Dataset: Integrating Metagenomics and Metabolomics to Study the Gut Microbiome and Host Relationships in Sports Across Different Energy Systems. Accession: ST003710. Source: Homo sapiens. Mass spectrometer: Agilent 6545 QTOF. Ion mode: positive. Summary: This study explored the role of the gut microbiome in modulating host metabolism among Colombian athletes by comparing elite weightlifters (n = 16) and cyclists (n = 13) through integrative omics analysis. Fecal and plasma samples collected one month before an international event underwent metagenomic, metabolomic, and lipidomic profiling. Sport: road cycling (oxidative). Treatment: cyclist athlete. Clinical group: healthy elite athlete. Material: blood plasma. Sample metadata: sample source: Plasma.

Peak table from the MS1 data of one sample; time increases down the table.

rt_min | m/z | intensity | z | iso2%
8.40 | 249.222 | 4.2e3 | - | -
8.42 | 165.055 | 1.3e3 | - | -
8.44 | 107.049 | 3.6e3 | - | -
8.44 | 273.110 | 2.7e3 | - | -
8.44 | 321.092 | 2.3e3 | - | -
8.44 | 233.118 | 1.8e3 | - | -
8.45 | 305.047 | 3.0e3 | - | -
8.45 | 149.059 | 1.4e3 | - | -
8.45 | 268.155 | 1.2e3 | - | -
8.45 | 145.102 | 1.2e3 | - | -
8.49 | 387.253 | 4.6e3 | 1 | -
8.49 | 67.998 | 2.0e3 | - | -
8.50 | 366.265 | 2.5e3 | - | -
8.50 | 222.112 | 1.8e3 | - | -
8.50 | 90.903 | 1.3e3 | - | -
8.54 | 365.277 | 3.8e3 | - | -
8.54 | 981.728 | 2.9e3 | - | -
8.54 | 1079.426 | 2.0e3 | - | -
8.54 | 1079.178 | 1.8e3 | - | -
8.54 | 1079.302 | 1.5e3 | - | -
8.54 | 357.279 | 1.5e3 | - | -
8.55 | 1079.555 | 1.7e3 | - | -
8.57 | 301.285 | 3.9e3 | - | -
8.57 | 887.654 | 2.5e3 | - | -
8.57 | 981.615 | 2.0e3 | 3 | -
8.59 | 583.255 | 4.6e3 | - | -
8.59 | 1093.494 | 2.9e3 | - | -
8.59 | 887.756 | 2.4e3 | - | -
8.59 | 887.554 | 2.2e3 | 2 | -
8.59 | 982.060 | 2.2e3 | 3 | -
8.59 | 986.442 | 2.1e3 | - | -
8.59 | 992.273 | 1.9e3 | - | -
8.59 | 981.499 | 1.9e3 | 3 | -
8.59 | 1079.802 | 1.3e3 | - | -
8.60 | 971.941 | 6.4e3 | - | -
8.60 | 971.828 | 6.1e3 | 3 | -
8.60 | 971.717 | 5.1e3 | 3 | -
8.60 | 1093.810 | 4.9e3 | - | -
8.60 | 1093.368 | 3.0e3 | - | -
8.60 | 1093.234 | 2.5e3 | 2 | -
8.60 | 874.647 | 1.7e3 | - | -
8.60 | 988.499 | 1.4e3 | 3 | -
8.62 | 1092.929 | 7.5e3 | 2 | -
8.62 | 985.834 | 6.2e3 | 3 | -
8.62 | 416.214 | 5.1e3 | - | -
8.62 | 985.719 | 4.1e3 | 3 | -
8.62 | 972.272 | 3.4e3 | - | -
8.62 | 1080.679 | 2.4e3 | - | -
8.62 | 1083.925 | 2.1e3 | - | -
8.62 | 1050.039 | 2.0e3 | - | -
8.62 | 1096.180 | 1.6e3 | - | -
8.62 | 874.749 | 1.3e3 | - | -
8.62 | 1095.923 | 1.3e3 | 2 | -
8.62 | 984.270 | 1.3e3 | - | -
8.62 | 1014.766 | 1.2e3 | - | -
8.62 | 977.826 | 1.2e3 | - | -
8.62 | 1057.409 | 1.2e3 | - | -
8.64 | 881.753 | 7.6e3 | 2 | -
8.64 | 980.225 | 6.7e3 | - | -
8.64 | 386.291 | 5.7e3 | - | -
8.64 | 985.604 | 2.9e3 | - | -
8.64 | 1080.425 | 2.7e3 | 2 | -
8.64 | 982.276 | 2.4e3 | - | -
8.64 | 702.342 | 2.4e3 | 1 | -
8.64 | 887.452 | 2.3e3 | 2 | -
8.64 | 1080.554 | 2.3e3 | - | -
8.64 | 881.553 | 2.2e3 | - | -
8.64 | 887.351 | 2.2e3 | 2 | -
8.64 | 1014.273 | 2.1e3 | - | -
8.64 | 1089.683 | 2.1e3 | - | -
8.64 | 984.128 | 2.1e3 | - | -
8.64 | 985.493 | 1.8e3 | - | -
8.64 | 978.058 | 1.8e3 | - | -
8.64 | 1080.299 | 1.7e3 | 2 | -
8.64 | 882.544 | 1.7e3 | - | -
8.64 | 1000.136 | 1.6e3 | - | -
8.64 | 887.245 | 1.6e3 | - | -
8.64 | 887.852 | 1.6e3 | - | -
8.64 | 248.125 | 1.5e3 | - | -
8.64 | 1050.662 | 1.4e3 | - | -
8.64 | 1096.052 | 1.4e3 | 2 | -
8.64 | 1021.524 | 1.4e3 | - | -
8.64 | 984.056 | 1.4e3 | 3 | -
8.64 | 963.497 | 1.3e3 | - | -
8.64 | 997.838 | 1.2e3 | - | -
8.64 | 983.880 | 1.2e3 | 2 | -
8.65 | 979.772 | 8.0e3 | 3 | -
8.65 | 882.153 | 7.0e3 | - | -
8.65 | 979.666 | 6.5e3 | 3 | -
8.65 | 869.047 | 5.4e3 | - | -
8.65 | 965.772 | 5.2e3 | 2 | -
8.65 | 471.270 | 4.0e3 | - | -
8.65 | 1089.178 | 3.3e3 | - | -
8.65 | 979.278 | 3.2e3 | - | -
8.65 | 1092.545 | 3.1e3 | - | -
8.65 | 290.269 | 3.1e3 | - | -
8.65 | 1000.394 | 3.1e3 | - | -
8.65 | 882.451 | 3.0e3 | - | -
8.65 | 868.847 | 2.9e3 | 2 | -
8.65 | 1088.927 | 2.9e3 | - | -
8.65 | 1014.521 | 2.7e3 | - | -
8.65 | 980.722 | 2.5e3 | - | -
8.65 | 971.997 | 2.3e3 | 2 | -
8.65 | 984.257 | 2.1e3 | - | -
8.65 | 981.389 | 1.9e3 | - | -
8.65 | 982.163 | 1.9e3 | 3 | -
8.65 | 1083.805 | 1.8e3 | - | -
8.65 | 1014.395 | 1.7e3 | - | -
8.65 | 1049.908 | 1.7e3 | 2 | -
8.65 | 1095.801 | 1.6e3 | - | -
8.65 | 1000.007 | 1.4e3 | 2 | -
8.65 | 1092.844 | 1.2e3 | - | -
8.67 | 965.160 | 6.0e3 | 2 | -
8.67 | 869.147 | 5.2e3 | - | -
8.67 | 81.938 | 4.6e3 | - | -
8.67 | 1092.800 | 4.5e3 | - | -
8.67 | 965.880 | 3.9e3 | - | -
8.67 | 1089.053 | 3.4e3 | 2 | -
8.67 | 1085.553 | 3.3e3 | - | -
8.67 | 881.651 | 3.3e3 | - | -
8.67 | 971.608 | 3.1e3 | - | -
8.67 | 1088.802 | 2.9e3 | 2 | -
8.67 | 965.997 | 2.8e3 | - | -
8.67 | 1050.284 | 2.8e3 | - | -
8.67 | 633.255 | 2.6e3 | - | -
8.67 | 288.156 | 2.6e3 | - | -
8.67 | 965.047 | 2.4e3 | 2 | -
8.67 | 1084.051 | 2.0e3 | - | -
8.67 | 966.220 | 2.0e3 | - | -
8.67 | 1071.415 | 1.9e3 | - | -
8.67 | 1014.648 | 1.8e3 | - | -
8.67 | 643.788 | 1.6e3 | 2 | -
8.67 | 1087.926 | 1.6e3 | - | -
8.67 | 1000.282 | 1.4e3 | 3 | -
8.67 | 1089.696 | 1.3e3 | - | -
8.67 | 982.943 | 1.2e3 | - | -
8.67 | 968.494 | 1.2e3 | - | -
8.67 | 1083.680 | 1.2e3 | 2 | -
8.67 | 988.272 | 1.2e3 | - | -
8.69 | 869.248 | 5.4e3 | - | -
8.69 | 868.946 | 3.8e3 | 2 | -
8.69 | 1092.670 | 3.7e3 | - | -
8.69 | 954.266 | 3.2e3 | 3 | -
8.69 | 1050.160 | 2.3e3 | - | -
8.69 | 968.162 | 2.1e3 | - | -
8.69 | 982.609 | 1.9e3 | - | -
8.69 | 971.374 | 1.8e3 | 2 | -
8.69 | 968.386 | 1.7e3 | - | -
8.69 | 967.934 | 1.4e3 | 3 | -
8.69 | 1091.174 | 1.3e3 | - | -
8.69 | 1000.847 | 1.2e3 | - | -
8.70 | 1073.298 | 7.3e3 | 2 | -
8.70 | 954.379 | 5.3e3 | - | -
8.70 | 1074.052 | 4.6e3 | - | -
8.70 | 538.350 | 4.4e3 | - | -
8.70 | 971.490 | 2.3e3 | - | -
8.70 | 1080.539 | 2.2e3 | - | -
8.70 | 1089.431 | 2.1e3 | - | -
8.70 | 1092.420 | 1.6e3 | - | -
8.70 | 1073.958 | 1.6e3 | - | -
8.70 | 1073.600 | 1.5e3 | - | -
8.70 | 1073.744 | 1.3e3 | - | -
8.70 | 984.503 | 1.2e3 | - | -
8.72 | 1073.173 | 7.3e3 | 2 | -
8.72 | 1086.605 | 5.1e3 | - | -
8.72 | 106.086 | 3.6e3 | - | -
8.72 | 1073.048 | 3.4e3 | - | -
8.72 | 289.311 | 3.2e3 | - | -
8.72 | 954.156 | 2.5e3 | 3 | -
8.72 | 954.047 | 1.9e3 | - | -
8.72 | 355.263 | 1.8e3 | - | -
8.72 | 1050.290 | 1.5e3 | - | -
8.72 | 1000.727 | 1.4e3 | - | -
8.72 | 1073.859 | 1.2e3 | - | -
8.73 | 1073.422 | 8.1e3 | 2 | -
8.73 | 1086.481 | 4.8e3 | - | -
8.73 | 1086.620 | 3.2e3 | 2 | -
8.75 | 1096.301 | 1.2e3 | 2 | -
8.75 | 1090.674 | 1.2e3 | - | -
8.77 | 1086.985 | 2.5e3 | 2 | -
8.77 | 1096.678 | 1.2e3 | 2 | -
8.78 | 966.836 | 4.9e3 | - | -
8.78 | 966.948 | 3.0e3 | - | -
8.78 | 1093.925 | 2.8e3 | 2 | -
8.78 | 1094.053 | 2.7e3 | - | -
8.78 | 1094.299 | 2.2e3 | - | -
8.78 | 1094.178 | 2.1e3 | - | -
8.78 | 967.166 | 1.6e3 | - | -
8.78 | 1088.441 | 1.2e3 | - | -
8.80 | 966.501 | 5.8e3 | - | -
8.80 | 966.614 | 5.7e3 | - | -
8.80 | 1087.368 | 5.3e3 | - | -
8.80 | 966.388 | 5.1e3 | 3 | -
8.80 | 1087.613 | 4.5e3 | 3 | -
8.80 | 1087.745 | 4.2e3 | - | -
8.80 | 93.034 | 3.1e3 | - | -
8.80 | 121.040 | 2.6e3 | - | -
8.80 | 1087.887 | 2.2e3 | - | -
8.80 | 1090.058 | 2.0e3 | - | -
8.80 | 1089.930 | 1.8e3 | 2 | -
8.80 | 1089.810 | 1.6e3 | 2 | -
8.80 | 1078.042 | 1.4e3 | - | -
8.82 | 1070.804 | 3.8e3 | - | -
8.82 | 1071.355 | 2.9e3 | - | -
8.82 | 1093.795 | 2.5e3 | 2 | -
8.82 | 952.154 | 2.0e3 | 3 | -
8.82 | 1090.181 | 1.8e3 | - | -
8.82 | 497.200 | 1.2e3 | - | -
8.83 | 952.271 | 3.5e3 | - | -
8.83 | 1071.479 | 3.1e3 | 3 | -
8.83 | 1071.232 | 2.6e3 | - | -
8.83 | 149.058 | 2.5e3 | - | -
8.83 | 952.165 | 2.4e3 | 3 | -
8.83 | 1071.106 | 2.3e3 | 2 | -
8.83 | 1094.555 | 1.3e3 | - | -
8.83 | 1070.676 | 1.3e3 | - | -
8.83 | 1074.419 | 1.2e3 | - | -
8.83 | 966.550 | 1.2e3 | - | -
8.85 | 1058.548 | 3.6e3 | - | -
8.85 | 1058.425 | 2.5e3 | - | -
8.85 | 1071.378 | 2.3e3 | - | -
8.85 | 200.238 | 2.0e3 | - | -
8.85 | 952.607 | 1.9e3 | - | -
8.85 | 1071.983 | 1.6e3 | - | -
8.87 | 472.303 | 8.8e3 | - | -
8.87 | 109.101 | 2.4e3 | - | -
8.87 | 450.323 | 2.3e3 | - | -
8.87 | 456.332 | 1.8e3 | - | -
8.87 | 1078.169 | 1.7e3 | - | -
8.87 | 207.175 | 1.6e3 | - | -
8.87 | 952.050 | 1.6e3 | 3 | -
8.87 | 1093.932 | 1.3e3 | - | -
8.87 | 1077.796 | 1.2e3 | 2 | -
8.87 | 952.936 | 1.2e3 | - | -
8.88 | 1058.295 | 2.1e3 | 2 | -
8.88 | 339.269 | 1.8e3 | - | -
8.88 | 1059.049 | 1.7e3 | - | -
8.90 | 1058.674 | 3.1e3 | - | -
8.90 | 1058.925 | 2.1e3 | - | -
8.90 | 72.946 | 1.8e3 | - | -
8.92 | 95.085 | 1.6e3 | - | -
8.92 | 121.072 | 1.4e3 | - | -
8.92 | 1059.172 | 1.3e3 | - | -
8.92 | 123.117 | 1.3e3 | - | -
8.93 | 235.006 | 3.3e3 | - | -
8.93 | 270.279 | 2.4e3 | - | -
8.93 | 1083.060 | 2.1e3 | - | -
8.93 | 1082.686 | 1.7e3 | - | -
8.93 | 107.086 | 1.4e3 | - | -
8.95 | 209.154 | 2.5e3 | - | -
8.95 | 436.317 | 2.1e3 | - | -
8.95 | 979.730 | 2.0e3 | - | -
8.95 | 1082.813 | 1.8e3 | - | -
8.95 | 223.005 | 1.7e3 | - | -
8.95 | 1067.560 | 1.3e3 | - | -
8.97 | 244.264 | 8.4e3 | 1 | -
8.97 | 1066.930 | 2.1e3 | - | -
8.97 | 332.317 | 2.1e3 | - | -
8.97 | 106.942 | 1.8e3 | - | -
8.98 | 107.049 | 2.8e3 | - | -
8.98 | 288.254 | 2.8e3 | - | -
8.98 | 1067.055 | 2.2e3 | - | -
8.98 | 1066.802 | 1.7e3 | 2 | -
8.98 | 263.082 | 1.5e3 | - | -
8.98 | 1083.184 | 1.4e3 | - | -
9.00 | 965.930 | 1.5e3 | - | -
9.02 | 272.259 | 3.1e3 | - | -
9.02 | 1067.192 | 1.3e3 | - | -
9.03 | 1082.936 | 1.6e3 | - | -
9.03 | 1083.073 | 1.2e3 | - | -
9.05 | 117.935 | 1.4e3 | - | -
9.06 | 209.060 | 8.8e3 | 1 | -
9.06 | 214.253 | 5.3e3 | - | -
9.06 | 412.306 | 4.0e3 | 1 | -
9.06 | 353.230 | 1.2e3 | - | -
9.06 | 206.917 | 1.2e3 | - | -
9.08 | 1067.177 | 1.3e3 | - | -
9.11 | 414.300 | 4.7e3 | - | -
9.11 | 597.364 | 1.7e3 | - | -
9.15 | 288.160 | 3.0e3 | - | -
9.15 | 616.176 | 1.2e3 | - | -
9.18 | 270.280 | 7.8e3 | - | -
9.18 | 356.279 | 4.1e3 | 1 | -
9.18 | 106.086 | 3.8e3 | - | -
9.18 | 71.940 | 2.7e3 | - | -
9.18 | 332.297 | 2.0e3 | - | -
9.18 | 268.264 | 1.6e3 | - | -
9.20 | 286.275 | 2.6e3 | - | -
9.20 | 1071.185 | 1.5e3 | - | -
9.20 | 80.940 | 1.3e3 | - | -
9.21 | 388.307 | 5.1e3 | 1 | -
9.21 | 135.044 | 4.6e3 | - | -
9.21 | 389.269 | 2.6e3 | - | -
9.23 | 244.264 | 8.3e3 | - | -
9.23 | 262.253 | 7.9e3 | - | -
9.23 | 251.128 | 5.6e3 | - | -
9.23 | 378.241 | 4.4e3 | 1 | -
9.23 | 153.054 | 3.7e3 | - | -
9.25 | 338.342 | 1.8e3 | - | -
9.25 | 201.054 | 1.5e3 | - | -
9.26 | 237.112 | 4.0e3 | - | -
9.26 | 255.123 | 3.0e3 | - | -
9.26 | 333.167 | 2.7e3 | - | -
9.26 | 311.186 | 2.6e3 | - | -
9.28 | 350.985 | 1.6e3 | - | -
9.28 | 102.947 | 1.4e3 | - | -
9.30 | 90.948 | 4.6e3 | - | -
9.30 | 1086.056 | 1.8e3 | - | -
9.30 | 102.091 | 1.6e3 | - | -
9.30 | 250.998 | 1.2e3 | - | -
9.30 | 174.992 | 1.2e3 | - | -
9.31 | 304.285 | 5.6e3 | - | -
9.31 | 271.242 | 1.3e3 | - | -
9.33 | 540.366 | 5.2e3 | 1 | -
9.35 | 316.285 | 1.2e3 | - | -
9.38 | 316.249 | 5.1e3 | - | -
9.38 | 458.348 | 3.9e3 | - | -
9.38 | 272.259 | 2.4e3 | - | -
9.38 | 158.154 | 1.9e3 | - | -
9.39 | 128.951 | 1.5e3 | - | -
9.41 | 1088.684 | 2.2e3 | - | -
9.41 | 1088.510 | 1.8e3 | - | -
9.41 | 1088.876 | 1.8e3 | - | -
9.41 | 1088.441 | 1.7e3 | - | -
9.43 | 1023.357 | 6.6e3 | - | -
9.43 | 1086.937 | 5.1e3 | 2 | -
9.43 | 1023.182 | 5.1e3 | - | -
9.43 | 1023.123 | 3.7e3 | - | -
9.43 | 966.509 | 3.5e3 | - | -
9.43 | 959.506 | 3.1e3 | - | -
9.43 | 1023.064 | 2.9e3 | - | -
9.43 | 1090.622 | 2.6e3 | - | -
9.43 | 1023.004 | 2.2e3 | - | -
9.43 | 959.556 | 1.8e3 | - | -
9.43 | 1023.764 | 1.7e3 | - | -
9.43 | 1022.938 | 1.7e3 | - | -
9.43 | 437.194 | 1.7e3 | - | -
9.43 | 1087.826 | 1.3e3 | - | -
9.44 | 1087.067 | 8.7e3 | - | -
9.44 | 1023.301 | 6.8e3 | - | -
9.44 | 1087.566 | 5.2e3 | 1 | 15
9.44 | 1015.649 | 4.9e3 | - | -
9.44 | 1078.938 | 4.9e3 | 2 | -
9.44 | 1087.632 | 4.2e3 | 1 | -
9.44 | 1015.588 | 3.4e3 | - | -
9.44 | 1079.695 | 3.0e3 | 1 | -
9.44 | 966.672 | 2.9e3 | - | -
9.44 | 1087.752 | 2.9e3 | - | -
9.44 | 1023.659 | 2.8e3 | - | -
9.44 | 966.453 | 2.5e3 | - | -
9.44 | 258.280 | 2.3e3 | - | -
9.44 | 702.342 | 1.9e3 | - | -
9.44 | 1090.558 | 1.9e3 | - | -
9.44 | 1023.711 | 1.9e3 | 1 | -
9.44 | 959.675 | 1.8e3 | - | -
9.44 | 966.785 | 1.4e3 | - | -
9.44 | 959.722 | 1.3e3 | - | -
9.44 | 1023.826 | 1.2e3 | - | -
9.44 | 1087.807 | 1.2e3 | 2 | -
9.46 | 1079.374 | 8.7e3 | - | -
9.46 | 286.275 | 8.7e3 | - | -
9.46 | 268.264 | 7.3e3 | - | -
9.46 | 1015.764 | 7.3e3 | 1 | -
9.46 | 1087.004 | 7.1e3 | 2 | -
9.46 | 1015.881 | 5.9e3 | - | -
9.46 | 1023.416 | 5.5e3 | - | -
9.46 | 1015.708 | 5.0e3 | - | -
9.46 | 1023.242 | 4.7e3 | - | -
9.46 | 1023.531 | 4.5e3 | 1 | -
9.46 | 1023.480 | 4.4e3 | 1 | -
9.46 | 1079.625 | 3.5e3 | 1 | -
9.46 | 966.562 | 3.4e3 | - | -
9.46 | 1016.120 | 2.8e3 | 1 | -
9.46 | 959.391 | 2.4e3 | - | -
9.46 | 1087.685 | 2.3e3 | - | -
9.46 | 357.279 | 2.2e3 | - | -
9.46 | 1016.184 | 2.1e3 | 1 | -
9.46 | 1086.881 | 2.0e3 | - | -
9.46 | 1090.677 | 1.9e3 | - | -
9.46 | 1082.494 | 1.7e3 | 2 | -
9.46 | 288.155 | 1.6e3 | - | -
9.46 | 1080.866 | 1.6e3 | 2 | -
9.46 | 1008.119 | 1.5e3 | 3 | -
9.46 | 1080.618 | 1.4e3 | - | -
9.46 | 1019.118 | 1.4e3 | - | -
9.46 | 1071.628 | 1.3e3 | 1 | -
9.46 | 1085.797 | 1.3e3 | 2 | -
9.46 | 1082.562 | 1.2e3 | - | -
9.48 | 1079.000 | 6.2e3 | 2 | -
9.48 | 1015.828 | 5.7e3 | - | -
9.48 | 1016.004 | 4.5e3 | - | -
9.48 | 1079.563 | 4.4e3 | 1 | -
9.48 | 1015.530 | 4.1e3 | - | -
9.48 | 1071.312 | 4.0e3 | - | -
9.48 | 959.448 | 3.4e3 | - | -
9.48 | 416.214 | 3.0e3 | - | -
9.48 | 966.617 | 2.9e3 | - | -
9.48 | 1071.376 | 2.7e3 | - | -
9.48 | 966.390 | 2.6e3 | - | -
9.48 | 1072.747 | 2.5e3 | - | -
